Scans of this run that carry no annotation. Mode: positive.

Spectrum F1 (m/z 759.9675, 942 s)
- 179.0701:46
- 183.1371:47
- 210.1120:465
- 223.1684:112
- 282.1799:104
- 300.1907:93
- 334.1749:435
- 335.1553:276
- 336.1622:51
- 352.1855:860
- 353.1890:216
- 370.2726:100
- 456.2813:42
- 482.2981:133
- 483.3578:999
- 484.3600:357
- 485.3628:41
- 500.3056:113
- 527.3836:146
- 528.3859:45
- 595.3821:104
- 598.3524:47
- 613.3861:44
- 624.3682:111
- 642.3819:41

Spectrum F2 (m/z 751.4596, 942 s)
- 107.0852:65
- 123.0807:76
- 183.1379:135
- 210.1121:320
- 211.1147:58
- 223.1678:287
- 253.1437:83
- 263.1991:104
- 334.1748:482
- 335.1608:320
- 336.1627:77
- 352.1855:657
- 353.1877:69
- 391.0104:59
- 483.3571:999
- 484.3614:293
- 500.3092:78
- 527.3828:138
- 624.3605:110
- 709.4447:68

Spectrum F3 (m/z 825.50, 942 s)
- 155.1060:15
- 183.1380:28
- 223.1685:33
- 237.1111:21
- 263.1992:24
- 312.7536:22
- 342.2972:21
- 642.0639:25
- 665.4222:133
- 825.4955:999

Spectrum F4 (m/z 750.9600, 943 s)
- 147.1167:73
- 153.8813:66
- 210.1115:349
- 223.1675:97
- 334.1760:494
- 335.1606:303
- 352.1848:581
- 482.2974:143
- 483.3575:999
- 484.3597:243
- 500.3046:73
- 527.3844:111
- 590.4925:75
- 595.3731:84

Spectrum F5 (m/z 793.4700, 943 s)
- 114.9717:9
- 117.8433:10
- 178.1320:13
- 223.1684:26
- 226.1728:15
- 264.7719:16
- 267.2280:15
- 572.6213:24
- 679.4361:76
- 749.5975:96
- 750.6008:25
- 793.4684:999

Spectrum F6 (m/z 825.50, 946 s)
- 123.0803:26
- 143.9657:18
- 175.1992:25
- 183.1383:53
- 184.0907:23
- 188.8027:23
- 223.1686:58
- 408.9109:33
- 665.4268:44
- 679.4417:44
- 739.2852:37
- 825.4958:999

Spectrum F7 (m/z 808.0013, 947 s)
- 158.0459:42
- 183.1374:224
- 186.1061:136
- 191.1445:59
- 223.1689:100
- 230.0949:999
- 233.0950:58
- 263.2029:60
- 414.7662:63
- 505.3440:69
- 506.3464:74

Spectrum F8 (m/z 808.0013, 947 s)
- 130.9203:50
- 134.1141:62
- 183.1378:123
- 186.1050:121
- 211.9989:67
- 223.1682:83
- 230.0958:999
- 287.8796:90
- 626.1631:88

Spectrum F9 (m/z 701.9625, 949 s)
- 98.0598:46
- 121.0646:51
- 182.1175:75
- 256.1642:59
- 282.1803:153
- 300.1909:90
- 306.1802:492
- 307.1613:295
- 308.1653:58
- 324.1909:764
- 325.1941:142
- 370.2738:82
- 456.2808:77
- 464.2864:53
- 482.2967:218
- 482.8251:50
- 483.3578:999
- 484.3601:388
- 485.3631:69
- 500.3065:227
- 501.3076:63
- 527.3829:153
- 528.3858:47
- 569.3611:47
- 595.3805:95
- 598.3571:60
- 624.3694:64

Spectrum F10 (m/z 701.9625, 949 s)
- 98.0602:48
- 121.0648:44
- 182.1172:100
- 256.1653:44
- 282.1805:148
- 300.1911:100
- 306.1804:497
- 307.1617:325
- 308.1649:57
- 324.1910:738
- 325.1937:146
- 370.2741:106
- 456.2800:92
- 464.2869:49
- 482.2963:228
- 482.8288:82
- 483.3077:48
- 483.3580:999
- 484.3605:386
- 485.3637:66
- 500.3073:245
- 501.3099:63
- 527.3843:165
- 528.3873:49
- 569.3651:49
- 595.3802:90
- 598.3585:52
- 624.3717:60

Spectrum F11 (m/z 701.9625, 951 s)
- 98.0602:57
- 182.1174:89
- 256.1648:54
- 282.1807:141
- 300.1913:86
- 306.1805:535
- 307.1608:270
- 308.1663:74
- 324.1911:764
- 325.1939:155
- 342.2779:41
- 346.1724:57
- 370.2725:106
- 456.2800:82
- 464.2871:55
- 482.2968:218
- 482.8258:64
- 483.3062:48
- 483.3580:999
- 484.3607:401
- 485.3641:86
- 500.3073:214
- 501.3093:69
- 527.3832:137
- 528.3874:49
- 569.3659:50
- 595.3799:102
- 596.3837:44
- 598.3520:40
- 624.3701:59

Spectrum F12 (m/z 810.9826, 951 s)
- 132.8887:55
- 133.0643:57
- 183.1381:100
- 220.1177:201
- 223.1702:87
- 224.1276:156
- 299.1333:83
- 328.3278:84
- 341.3634:99
- 348.1908:783
- 349.1763:417
- 357.0526:94
- 366.2025:999
- 367.2065:92
- 396.2916:113
- 397.2887:94
- 482.2983:86
- 502.3102:112
- 509.3735:319
- 510.3799:127
- 594.3917:95
- 615.4028:165
- 616.4012:131
- 713.4865:107

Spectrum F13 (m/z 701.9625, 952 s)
- 121.0646:41
- 182.1173:65
- 256.1648:45
- 282.1805:147
- 300.1913:88
- 306.1805:473
- 307.1614:300
- 308.1655:53
- 324.1910:742
- 325.1940:160
- 370.2733:98
- 456.2802:85
- 464.2860:44
- 482.2964:203
- 482.8265:64
- 483.3578:999
- 484.3604:362
- 485.3634:69
- 500.3070:212
- 501.3105:56
- 527.3829:133
- 528.3878:44
- 569.3641:55
- 595.3807:87
- 598.3557:40
- 624.3691:54

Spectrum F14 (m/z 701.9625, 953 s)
- 98.0601:46
- 121.0646:41
- 182.1172:67
- 256.1654:50
- 282.1805:133
- 300.1913:91
- 306.1804:480
- 307.1609:278
- 308.1656:52
- 324.1910:750
- 325.1941:158
- 370.2738:87
- 456.2811:77
- 464.2867:44
- 482.2964:230
- 482.8272:57
- 483.3578:999
- 484.3606:347
- 485.3632:67
- 500.3068:203
- 501.3071:74
- 509.3736:49
- 527.3835:130
- 528.3863:60
- 569.3658:48
- 595.3799:101
- 598.3544:55
- 624.3678:61
- 642.3810:42

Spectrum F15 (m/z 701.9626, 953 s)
- 98.0602:62
- 121.0646:53
- 182.1172:76
- 256.1654:53
- 282.1803:154
- 300.1907:111
- 306.1804:540
- 307.1609:305
- 308.1659:65
- 324.1909:723
- 325.1943:186
- 342.2776:46
- 346.1727:72
- 370.2732:115
- 456.2811:87
- 464.2872:51
- 482.2968:196
- 482.8282:49
- 483.3581:999
- 484.3607:409
- 485.3643:75
- 500.3070:227
- 501.3074:60
- 527.3835:136
- 528.3857:66
- 569.3647:59
- 595.3803:102
- 596.3846:52
- 598.3541:51
- 624.3693:54

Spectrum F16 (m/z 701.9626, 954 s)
- 98.0603:59
- 182.1172:68
- 256.1646:45
- 282.1805:137
- 300.1905:92
- 306.1805:509
- 307.1609:278
- 308.1673:65
- 324.1910:758
- 325.1939:156
- 346.1724:63
- 370.2733:90
- 438.2688:46
- 456.2804:101
- 464.2865:62
- 482.2964:225
- 482.8253:60
- 483.3068:50
- 483.3579:999
- 484.3603:402
- 485.3633:83
- 500.3072:218
- 501.3069:70
- 527.3839:129
- 528.3868:48
- 569.3651:65
- 595.3807:100
- 598.3515:54
- 624.3721:68
- 642.3781:50

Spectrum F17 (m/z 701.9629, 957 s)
- 98.0607:48
- 121.0650:47
- 182.1174:79
- 256.1649:52
- 282.1805:135
- 300.1908:81
- 306.1804:460
- 307.1618:297
- 308.1674:45
- 324.1910:745
- 325.1929:137
- 370.2737:90
- 456.2811:93
- 482.2964:202
- 483.3578:999
- 484.3600:399
- 485.3649:60
- 500.3061:220
- 501.3074:66
- 509.3719:41
- 527.3829:148
- 528.3856:52
- 569.3651:67
- 595.3801:121
- 596.3800:42
- 598.3571:43
- 624.3715:87

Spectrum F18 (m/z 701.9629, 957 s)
- 98.0603:50
- 121.0645:43
- 182.1173:60
- 256.1653:53
- 282.1810:133
- 300.1909:94
- 306.1804:504
- 307.1606:280
- 308.1658:67
- 324.1909:774
- 325.1936:173
- 342.2779:54
- 346.1714:41
- 370.2751:84
- 456.2785:90
- 482.2967:217
- 482.8281:68
- 483.3578:999
- 484.3609:367
- 485.3626:59
- 500.3070:218
- 501.3095:58
- 527.3842:140
- 528.3873:62
- 569.3638:42
- 595.3809:92
- 598.3541:64
- 624.3679:50

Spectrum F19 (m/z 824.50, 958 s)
- 223.1671:999
- 316.1794:712
- 427.6717:856
- 502.0484:929
- 541.2721:788

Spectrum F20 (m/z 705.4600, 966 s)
- 139.1121:49
- 186.1418:40
- 209.1994:43
- 223.1679:83
- 232.9608:44
- 563.5007:94
- 703.3816:58
- 705.4574:999

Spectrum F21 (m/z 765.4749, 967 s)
- 183.1382:18
- 363.6685:15
- 379.2080:73
- 380.2157:19
- 380.8326:14
- 404.3588:16
- 437.0986:17
- 483.3593:19
- 495.3279:32
- 605.3989:337
- 606.4047:234
- 607.4079:35
- 765.4742:999

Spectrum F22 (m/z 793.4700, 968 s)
- 172.9845:40
- 178.0045:48
- 223.1686:95
- 390.0666:76
- 793.4652:999

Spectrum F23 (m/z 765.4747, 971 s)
- 194.1202:15
- 223.1671:20
- 412.1750:15
- 495.3287:22
- 576.5054:29
- 605.4014:311
- 606.4059:209
- 607.4062:59
- 614.1454:17
- 645.9363:15
- 656.9727:15
- 765.4745:999

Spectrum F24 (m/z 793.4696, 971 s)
- 212.8864:34
- 226.1149:35
- 279.7713:37
- 470.3979:40
- 540.6698:43
- 679.4362:89
- 680.4305:62
- 751.4988:229
- 752.5134:99
- 753.5181:52
- 793.4688:999

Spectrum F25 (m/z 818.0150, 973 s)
- 147.1158:47
- 183.1378:165
- 220.1171:129
- 223.1692:196
- 238.1438:390
- 263.1998:80
- 295.3250:78
- 332.0132:65
- 362.2057:999
- 363.1926:545
- 380.2179:699
- 381.2223:136
- 482.2964:109
- 500.3072:100
- 502.3178:136
- 509.3730:505
- 510.3765:105
- 615.3972:611
- 616.4005:95
- 750.4883:101
- 758.0801:92
- 797.0040:131
- 797.4997:120

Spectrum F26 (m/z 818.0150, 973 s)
- 123.0799:61
- 145.9804:45
- 183.1373:125
- 187.0191:59
- 220.1175:369
- 223.1686:195
- 238.1432:436
- 263.2020:93
- 276.7302:75
- 362.2062:999
- 363.1927:178
- 368.2889:81
- 380.2166:974
- 381.2191:169
- 396.2850:94
- 482.2948:125
- 509.3722:411
- 510.3761:87
- 615.3982:661
- 624.3660:139
- 797.4839:144
- 797.9852:139

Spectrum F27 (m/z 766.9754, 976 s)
- 224.1274:331
- 282.1797:101
- 348.1909:521
- 349.1716:233
- 350.1808:40
- 366.2012:650
- 367.2062:102
- 378.2370:85
- 388.1828:89
- 388.2841:41
- 456.2813:43
- 482.2974:151
- 500.3047:125
- 501.3674:999
- 502.3700:457
- 503.3729:107
- 545.3942:138
- 577.5103:43
- 598.3570:102
- 605.3975:48
- 624.3676:125
- 625.3749:68
- 642.3797:47

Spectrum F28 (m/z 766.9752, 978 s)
- 224.1274:344
- 282.1800:98
- 300.1908:70
- 348.1908:537
- 349.1713:272
- 366.2008:477
- 367.2034:113
- 388.1829:144
- 482.2964:109
- 500.3059:166
- 501.3682:999
- 502.3708:391
- 503.3723:85
- 527.3810:76
- 545.3915:117
- 598.3555:81
- 606.4020:56
- 624.3671:91
- 625.3762:56

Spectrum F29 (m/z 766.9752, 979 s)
- 224.1272:284
- 282.1807:89
- 300.1915:73
- 348.1909:506
- 349.1723:268
- 366.2013:561
- 367.2031:138
- 456.2816:56
- 482.2970:116
- 483.3597:70
- 500.3059:159
- 501.3679:999
- 502.3716:338
- 545.3974:119
- 546.3980:72
- 598.3546:82
- 605.4019:151
- 606.4068:64
- 624.3688:100
- 642.3784:81
- 765.4741:775

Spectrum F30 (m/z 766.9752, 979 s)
- 224.1274:384
- 282.1811:111
- 300.1917:76
- 348.1908:607
- 349.1756:197
- 366.2014:582
- 367.2038:146
- 388.1830:94
- 482.2963:144
- 483.3575:64
- 500.3086:201
- 501.3680:999
- 502.3707:362
- 503.3719:81
- 545.3937:165
- 595.3802:96
- 598.3535:75
- 605.3993:104
- 606.4034:98
- 624.3683:121
- 642.3819:68

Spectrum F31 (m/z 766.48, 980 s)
- 224.1274:378
- 282.1815:112
- 300.1919:85
- 348.1904:516
- 349.1724:229
- 366.2012:564
- 367.2035:133
- 456.2821:69
- 482.2979:171
- 500.3064:188
- 501.3676:999
- 502.3694:318
- 545.3920:124
- 575.5032:86
- 576.5056:116
- 595.3829:40
- 598.3556:119
- 605.4001:163
- 606.4062:44
- 624.3702:106
- 642.3781:73
- 766.4762:692

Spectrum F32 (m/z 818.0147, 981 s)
- 123.0803:94
- 125.0955:65
- 129.0902:55
- 133.1007:52
- 147.1168:122
- 155.1062:55
- 161.1313:74
- 175.1472:48
- 183.1378:352
- 187.1477:54
- 191.1425:59
- 195.1017:75
- 205.1587:54
- 223.1684:999
- 224.1719:100
- 227.1790:50
- 235.8715:49
- 245.1892:58
- 253.1421:481
- 261.1467:77
- 263.1995:336
- 267.2317:130
- 268.2367:68
- 289.1794:56
- 289.2131:101
- 295.2254:62
- 317.2101:111
- 321.2428:67
- 353.9879:54
- 363.6766:60
- 373.2740:72
- 376.8148:65
- 404.2489:55
- 405.3036:69
- 493.3275:74
- 589.4095:65

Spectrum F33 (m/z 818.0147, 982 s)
- 119.0852:56
- 123.0801:82
- 129.0908:56
- 133.1010:50
- 135.1166:48
- 141.0540:56
- 147.1166:65
- 175.1485:59
- 179.1057:64
- 183.1379:422
- 191.1429:111
- 195.1015:54
- 205.1580:69
- 213.1113:57
- 216.1935:47
- 223.1688:999
- 224.1722:82
- 245.1890:55
- 253.1428:350
- 263.2002:267
- 264.2029:66
- 267.2307:215
- 278.0464:49
- 289.2165:69
- 305.1731:51
- 316.3820:59
- 317.2100:126
- 321.2417:68
- 348.2207:55
- 393.1855:58
- 405.3019:56
- 423.3168:56
- 509.8621:54
- 521.3654:68
- 557.3798:61
- 696.3491:59

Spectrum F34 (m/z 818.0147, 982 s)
- 121.1007:49
- 123.0801:124
- 133.1008:47
- 139.1115:44
- 141.1793:52
- 147.1164:48
- 149.1321:58
- 152.9670:48
- 155.1055:84
- 161.1321:73
- 175.1479:56
- 183.1378:292
- 187.1484:60
- 191.1423:54
- 205.1583:55
- 223.1691:999
- 224.1720:130
- 253.1425:420
- 254.1481:83
- 263.1995:160
- 264.2032:95
- 267.2298:95
- 279.1575:76
- 305.1758:68
- 317.2106:126
- 363.2125:81
- 372.0447:57
- 428.8379:78
- 540.3690:86
- 694.4554:80

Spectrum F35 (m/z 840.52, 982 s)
- 121.1006:21
- 123.0806:24
- 135.1161:30
- 163.1503:23
- 183.1380:76
- 192.2095:23
- 202.8650:25
- 223.1685:162
- 242.2706:25
- 267.2333:36
- 400.7080:34
- 470.3980:221
- 471.4008:81
- 553.7963:44
- 679.4382:251
- 680.4420:143
- 763.0839:46
- 840.5132:999

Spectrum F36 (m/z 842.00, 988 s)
- 126.1325:156
- 176.2153:237
- 183.1379:296
- 223.1696:476
- 234.7762:300
- 263.1992:322
- 408.2841:290
- 426.3725:999
- 680.4419:380
- 738.4247:329
- 752.4899:307
- 839.9989:346

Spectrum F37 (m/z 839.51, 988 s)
- 121.0138:11
- 136.1491:13
- 211.0601:14
- 223.1685:21
- 393.4371:19
- 426.3707:124
- 475.3445:23
- 679.4378:162
- 680.4393:82
- 741.9266:23
- 839.5097:999

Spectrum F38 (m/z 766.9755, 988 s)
- 224.1276:269
- 282.1807:117
- 300.1910:96
- 314.0856:100
- 348.1907:535
- 349.1772:199
- 366.2017:619
- 367.2049:128
- 370.2716:96
- 456.2796:41
- 482.2972:135
- 483.3575:999
- 484.3604:463
- 500.3078:155
- 527.3848:159
- 576.5038:86
- 598.3516:70
- 624.3696:84
- 642.3827:43

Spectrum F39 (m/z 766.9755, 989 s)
- 224.1279:285
- 256.1659:59
- 300.1902:94
- 314.0854:144
- 348.1908:543
- 349.1715:253
- 366.2011:601
- 367.2062:150
- 370.2719:91
- 388.1827:44
- 482.2959:114
- 483.3571:999
- 484.3606:383
- 500.3069:146
- 527.3843:120
- 595.3799:71
- 598.3534:75
- 624.3690:122
- 642.3786:76

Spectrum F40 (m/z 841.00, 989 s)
- 183.1380:143
- 204.0561:124
- 223.1684:313
- 408.2112:164
- 426.3722:999
- 427.3778:188
- 678.9456:176
- 679.4373:704
- 680.4362:213

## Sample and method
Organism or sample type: Theonella swinhoei
Mass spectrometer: Q Exactive
Study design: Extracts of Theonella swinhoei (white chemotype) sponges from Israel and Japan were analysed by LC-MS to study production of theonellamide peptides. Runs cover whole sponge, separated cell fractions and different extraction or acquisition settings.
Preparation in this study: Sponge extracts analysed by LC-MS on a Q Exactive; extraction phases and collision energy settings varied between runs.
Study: Theonella swinhoei (white chemotype)
Accession: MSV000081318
